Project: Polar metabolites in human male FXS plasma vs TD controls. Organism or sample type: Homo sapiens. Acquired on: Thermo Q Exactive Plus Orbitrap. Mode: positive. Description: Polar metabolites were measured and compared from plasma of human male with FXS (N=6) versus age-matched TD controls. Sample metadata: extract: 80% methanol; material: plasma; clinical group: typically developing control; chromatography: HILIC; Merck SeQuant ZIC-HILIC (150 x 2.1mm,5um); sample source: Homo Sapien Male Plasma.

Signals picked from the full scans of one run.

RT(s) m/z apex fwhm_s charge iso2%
6 74.097 2.6e6 14 - -
15 113.107 2.6e6 6 - -
38 104.107 3.3e6 33 - -
39 74.097 2.6e6 23 - -
41 113.107 2.9e6 20 - -
42 118.086 1.5e7 89 - -
43 88.076 4.5e6 27 - -
46 130.159 1.5e7 23 1 -
46 74.097 3.1e6 22 - -
46 125.071 2.9e6 33 - -
46 73.077 8.9e5 52 - -
61 113.107 3.5e6 17 - -
61 104.071 1.2e6 59 - -
64 88.076 4.6e6 20 - -
68 127.123 3.3e6 45 - -
77 74.097 2.6e6 19 - -
80 104.071 1.3e6 19 - -
84 88.076 4.8e6 42 - -
88 74.097 2.7e6 30 - -
88 147.113 2.0e6 101 - -
91 104.107 3.0e6 43 - -
95 237.196 1.0e6 40 - -
97 104.071 1.4e6 27 - -
100 122.081 8.7e6 42 - -
101 98.072 7.3e5 107 - -
101 73.077 7.2e5 22 - -
103 113.107 2.9e6 42 - -
103 125.071 2.7e6 50 - -
103 131.118 2.0e6 81 - -
103 140.118 7.8e5 58 - -
107 617.474 9.8e5 6 1 -
107 619.490 6.8e5 6 1 -
108 592.493 8.7e5 9 1 -
108 627.534 7.8e5 7 1 -
110 279.231 9.3e6 10 1 2
110 577.482 4.9e6 10 1 -
110 595.492 3.2e6 10 1 -
110 575.466 3.0e6 10 1 -
110 281.247 2.2e6 10 1 -
110 299.258 2.2e6 10 1 -
110 612.519 1.9e6 10 1 -
110 297.242 1.7e6 11 1 -
110 559.472 1.6e6 9 1 -
110 593.476 1.3e6 10 1 -
110 557.456 1.2e6 9 1 -
110 610.503 9.2e5 10 1 -
110 263.236 9.0e5 11 1 -
110 579.498 9.0e5 9 1 -
110 317.268 8.9e5 9 1 -
110 277.216 8.4e5 16 1 -
110 663.452 6.4e5 7 1 -
110 405.372 6.2e5 9 1 -
111 84.284 2.1e6 13 - -
111 531.407 1.1e6 7 1 -
111 519.404 7.6e5 16 1 -
111 295.226 6.3e5 17 1 -
113 834.599 3.2e6 14 1 -
113 485.289 3.0e6 13 1 6
113 521.420 2.2e6 13 1 -
113 539.430 7.7e5 13 1 -
113 495.404 6.6e5 13 1 -
114 782.568 4.2e7 16 1 -
114 806.568 1.6e7 13 1 -
114 808.582 1.2e7 14 1 -
114 810.599 1.2e7 17 1 -
114 502.316 2.3e6 13 1 8
114 469.388 2.2e6 13 1 -
114 86.952 2.1e6 13 - -
114 766.573 1.6e6 16 1 -
114 251.200 1.1e6 14 1 -
114 87.063 9.8e5 14 - -
114 223.169 9.5e5 16 1 -
114 792.588 9.1e5 14 1 -
114 87.175 8.5e5 7 - -
114 89.618 8.0e5 13 - -
114 796.617 7.8e5 17 - -
114 832.582 7.4e5 14 1 -
114 772.583 7.1e5 18 1 -
115 758.568 7.5e7 18 1 -
115 784.582 2.1e7 17 1 -
115 780.552 9.9e6 16 1 -
115 84.285 3.9e6 16 - -
115 756.553 3.7e6 18 1 -
115 768.588 1.9e6 18 1 26
115 794.604 1.9e6 16 1 -
115 836.613 1.4e6 16 1 26
115 84.283 1.0e6 8 - -
115 467.373 7.1e5 14 1 -
117 786.599 1.9e7 20 1 16
117 732.553 5.3e6 17 1 22
117 393.285 4.6e6 10 1 -
117 376.259 2.8e6 10 1 -
117 84.396 1.9e6 17 - -
117 449.311 1.7e6 10 1 -
117 585.270 1.5e6 10 1 -
117 730.537 1.3e6 16 1 -
117 84.509 9.9e5 11 - -
117 87.399 8.6e5 17 - -
117 465.357 7.5e5 13 1 -
117 754.537 7.0e5 16 1 -
117 706.537 6.7e5 16 1 -
120 387.179 6.4e6 11 1 4
120 404.206 2.0e6 10 1 -
120 432.237 1.1e6 11 1 -
120 415.211 1.1e6 10 1 -
120 105.070 1.1e6 11 - -
120 91.055 6.3e5 26 - -
121 729.589 9.2e5 14 - -
121 258.242 8.4e5 10 1 -
123 315.133 6.2e5 10 - -
124 158.154 9.0e5 10 - -
124 243.183 6.7e5 11 - -
125 703.574 6.9e6 20 1 10
125 286.143 4.0e6 10 1 -
125 701.558 4.0e6 16 1 -
125 123.055 2.2e6 21 - -
125 520.508 1.8e6 44 1 -
125 675.542 1.7e6 14 1 8
125 526.292 1.6e6 10 1 -
125 785.648 9.7e5 23 1 -
125 518.493 7.9e5 10 1 -
127 502.292 1.8e6 11 1 -
127 811.663 7.4e5 24 - -
127 424.341 6.7e5 13 - -
128 546.355 6.0e6 11 1 -
128 568.339 4.1e6 13 1 -
128 478.292 3.7e6 11 1 -
128 570.355 1.4e6 11 1 -
128 480.308 1.2e6 11 1 -
128 426.357 7.1e5 11 1 -
130 524.370 4.2e7 11 1 5
130 544.339 1.8e7 13 1 -
130 813.682 1.1e6 27 1 -
130 204.105 9.6e5 7 - -
131 520.339 9.0e7 11 1 -
131 522.355 3.7e7 11 1 -
131 86.097 5.4e6 9 - -
131 542.323 3.8e6 13 1 -
131 184.073 3.2e6 27 - -
131 510.355 1.9e6 11 1 -
131 480.344 1.4e6 13 1 -
131 454.292 9.6e5 11 1 -
131 125.000 8.1e5 13 - -
132 496.339 1.8e8 11 1 5
132 290.268 7.0e6 10 1 -
132 518.323 2.9e6 14 1 -
132 508.376 7.5e5 14 1 -
134 494.324 7.4e6 13 1 -
134 482.324 1.9e6 13 1 -
134 787.664 6.4e5 30 - -
137 468.308 4.9e6 10 1 4
137 482.360 9.5e5 13 1 -
137 534.295 6.6e5 20 - -
138 585.270 1.6e6 16 1 -
138 450.321 1.2e6 10 1 -
138 226.180 1.1e6 9 1 -
140 432.310 2.0e6 9 1 -
140 414.299 1.9e6 11 1 -
140 343.295 1.8e6 10 1 -
141 342.263 7.0e5 10 1 -
142 512.334 1.7e6 10 1 7
144 464.191 6.5e5 7 1 -
145 314.232 4.6e6 7 1 -
145 316.248 2.9e6 7 1 -
145 302.196 2.1e6 7 1 -
145 195.087 2.0e6 7 1 -
145 358.258 7.5e5 7 - -
145 328.248 7.5e5 9 - -
145 248.131 6.3e5 6 - -
147 104.107 1.3e7 14 - -
147 288.216 2.2e6 7 1 -
147 310.201 1.9e6 7 1 -
147 312.216 1.0e6 10 1 -
147 239.148 9.6e5 9 - -
147 239.139 7.6e5 17 1 -
148 185.128 3.5e6 13 1 -
150 86.097 6.3e6 34 1 -
150 125.071 2.4e6 16 - -
150 195.122 1.1e6 17 1 -
150 194.084 7.9e5 126 - -
150 126.091 7.2e5 13 - -
151 286.201 1.6e6 19 1 -
154 114.091 2.9e7 11 1 -
154 88.076 4.8e6 23 - -
154 104.071 1.8e6 30 1 -
155 113.107 2.2e6 16 - -
157 131.118 1.8e6 21 - -
161 104.107 1.4e7 16 1 -
161 125.071 2.6e6 14 - -
161 126.055 1.5e6 21 - -
161 247.166 6.4e5 30 1 -
168 100.076 4.8e6 13 1 -
168 145.133 8.3e5 29 - -
170 113.107 2.3e6 16 - -
171 151.096 7.1e5 16 - -
173 181.072 1.0e6 16 1 -
177 113.107 2.6e6 9 - -
177 126.055 1.6e6 13 - -
178 206.025 1.1e6 121 1 -
181 104.107 1.5e7 11 - -
183 147.113 1.8e6 44 - -
183 127.087 8.1e5 46 - -
185 74.097 2.7e6 45 - -
185 202.180 2.1e6 23 1 -
185 79.022 8.7e5 6 - -
190 168.069 2.6e6 148 - -
193 123.055 7.5e6 34 1 -
195 88.076 5.0e6 10 - -
195 86.097 4.7e6 19 - -
195 125.071 1.8e6 13 - -
195 91.055 1.0e6 27 - -
195 154.050 8.2e5 16 1 -
197 104.071 1.6e6 27 - -
200 113.107 2.9e6 13 - -
200 95.061 8.8e5 93 - -
200 115.087 8.5e5 89 1 -
201 228.097 8.9e5 24 1 8
203 153.066 8.2e6 16 1 -
203 88.076 5.2e6 32 - -
204 178.122 4.9e7 56 1 -
204 122.081 1.1e7 128 - -
204 246.169 2.2e6 27 1 -
204 126.055 1.8e6 49 - -
204 104.071 1.6e6 7 - -
204 91.055 1.0e6 20 1 -
204 138.102 8.9e5 66 - -
206 113.107 2.5e6 11 - -
207 104.107 1.2e7 6 - -
207 131.118 2.2e6 27 - -
208 100.076 7.6e5 20 - -
210 139.050 1.1e6 6 - -
211 86.097 3.8e6 19 - -
211 281.105 1.4e6 22 1 37
211 239.106 9.4e5 151 - -
213 276.195 7.4e5 175 - -
214 74.097 2.6e6 19 - -
214 104.071 1.6e6 22 - -
217 121.040 5.4e6 17 1 -
217 113.107 2.8e6 20 - -
220 139.050 2.7e6 13 1 -
220 147.113 1.8e6 53 - -
220 157.170 6.5e5 30 - -
224 74.097 2.8e6 12 - -
227 142.086 2.9e6 19 1 -
229 104.107 1.1e7 17 - -
230 127.123 2.4e6 129 - -
233 126.055 1.7e6 13 - -
236 169.061 4.8e6 26 1 -
236 74.097 3.0e6 11 - -
236 150.112 2.3e6 23 - -
239 188.070 6.4e6 20 1 -
240 247.144 1.9e7 20 1 1
240 125.071 2.5e6 45 - -
241 115.087 8.3e5 10 - -
243 88.076 5.3e6 30 - -
243 232.154 3.3e6 24 1 -
244 86.097 3.2e6 7 - -
244 126.055 1.8e6 22 - -
244 73.077 7.0e5 116 - -
246 104.107 1.2e7 43 - -
246 136.062 1.0e7 196 1 -
246 125.071 2.7e6 10 - -
246 131.118 2.2e6 45 - -
246 147.113 2.1e6 84 1 -
246 140.118 1.0e6 116 - -
253 113.107 4.0e6 22 - -
253 86.097 2.9e6 6 - -
253 97.076 7.4e5 46 - -
254 138.102 1.0e6 50 - -
256 222.116 9.9e5 19 1 6
257 125.071 2.7e6 39 - -
259 250.051 7.5e5 115 1 -
260 98.072 6.7e5 132 - -
263 105.102 3.5e6 128 - -
263 214.082 1.1e6 17 1 -
263 111.092 7.2e5 50 - -
267 113.108 3.8e6 20 - -
267 86.097 3.1e6 27 - -
267 138.102 1.1e6 14 - -
269 126.055 1.9e6 34 - -
269 111.092 1.1e6 30 1 -
272 74.097 4.3e6 32 - -
272 173.092 1.3e6 26 1 -
274 114.053 6.7e5 10 - -
276 74.097 4.1e6 6 - -
276 114.062 2.7e6 11 1 -
276 115.087 1.3e6 56 - -
276 114.057 7.9e5 17 - -
277 114.061 1.1e6 11 1 29
277 166.072 9.5e5 23 - -
277 114.055 8.1e5 9 - -
277 120.081 7.6e5 4 - -
277 114.076 6.7e5 13 - -
280 114.066 4.3e8 16 1 -
280 227.125 2.1e7 16 1 -
280 115.070 2.0e7 19 1 -
280 115.063 4.7e6 19 1 -
280 249.107 7.0e5 13 - -
282 171.076 3.9e6 19 1 -
282 136.048 3.2e6 14 - -
283 218.138 1.3e7 19 1 1
283 114.069 4.0e6 10 1 10
283 114.071 2.4e6 13 1 17
283 247.166 6.8e5 212 - -
284 74.097 4.9e6 11 - -
284 86.097 3.1e6 14 - -
284 152.022 1.7e6 26 - -
284 215.139 1.2e6 14 1 -
284 114.078 1.1e6 14 - -
289 118.065 1.2e6 16 - -
289 86.060 8.1e5 26 - -
289 345.086 6.9e5 20 - -
290 120.081 3.6e7 14 1 -
290 166.086 3.6e7 14 1 -
290 103.054 2.4e6 9 1 -
290 131.118 1.5e6 7 - -
290 175.108 1.3e6 16 1 -
292 158.117 4.2e6 17 1 -
292 172.106 1.4e6 14 - -
292 126.101 1.3e6 13 - -
292 140.118 1.1e6 31 - -
294 229.154 4.4e6 19 1 -
296 88.076 6.9e6 14 - -
299 141.066 8.0e6 17 1 -
299 73.077 6.5e5 41 - -
303 126.055 1.8e6 17 - -
303 140.118 1.2e6 11 - -
303 127.087 1.1e6 130 - -
303 115.087 9.8e5 7 - -
303 141.102 9.5e5 178 - -
304 122.081 8.3e6 49 - -
304 137.046 6.3e6 13 1 -
304 131.118 2.1e6 14 1 -
306 123.055 3.4e6 47 - -
306 159.028 9.6e5 17 1 -
307 130.159 1.3e6 17 - -
307 111.092 1.1e6 20 - -
310 86.097 6.4e6 7 - -
310 125.071 2.4e6 47 - -
310 119.090 1.0e6 169 - -
310 126.103 7.3e5 29 1 -
312 74.097 7.0e6 36 1 -
312 113.108 4.6e6 44 - -
312 72.081 1.8e6 53 - -
312 144.982 1.6e6 6 - -
312 146.165 8.9e5 6 - -
312 112.087 8.2e5 60 - -
312 146.980 7.1e5 26 - -
314 87.100 9.9e5 7 - -
316 146.060 1.0e6 13 1 -
316 148.097 9.1e5 24 1 -
317 127.123 1.8e6 33 - -
317 182.058 1.2e6 16 1 8
317 209.092 9.8e5 14 - -
319 144.102 1.4e8 14 1 -
319 145.105 1.1e7 14 1 -
319 104.107 8.9e6 58 - -
320 132.102 5.3e7 31 1 -
320 86.097 2.3e7 9 - -
320 138.102 1.9e6 54 - -
322 86.097 2.5e7 11 - -
322 144.096 8.9e5 13 - -
322 76.076 7.7e5 6 - -
323 269.124 8.2e5 17 1 -
324 168.077 3.7e6 16 1 -
324 130.086 7.7e5 6 - -
326 124.087 9.4e6 23 1 -
326 113.107 4.1e6 14 - -
326 95.061 1.9e6 54 1 -
326 114.066 1.5e6 10 - -
330 123.055 2.8e6 13 - -
330 114.066 1.3e6 14 - -
330 85.029 1.1e6 7 - -
332 88.076 6.9e6 11 - -
332 76.076 2.8e6 13 1 -
332 186.112 2.1e6 14 1 -
332 261.088 1.2e6 14 - -
332 202.118 8.0e5 19 1 105
333 204.123 1.3e8 16 1 1
333 105.102 5.4e6 44 - -
333 239.106 4.2e6 14 1 4
333 145.133 2.0e6 6 1 -
333 104.118 1.6e6 49 1 -
334 86.097 2.8e7 6 1 -
336 130.086 1.3e7 13 1 -
336 138.102 2.0e6 27 - -
336 106.086 1.9e6 14 - -
336 139.119 1.0e6 16 - -
336 193.155 7.5e5 16 - -
339 86.097 3.3e7 11 1 -
339 84.081 3.4e6 16 1 -
339 123.055 2.9e6 7 - -
340 118.082 3.5e6 9 - -
340 118.081 1.6e6 14 - -
340 118.078 1.3e6 9 - -
340 118.096 9.6e5 11 - -
340 118.079 7.6e5 17 - -
340 118.045 7.0e5 16 - -
342 72.081 1.7e6 10 - -
342 175.071 6.6e5 13 - -
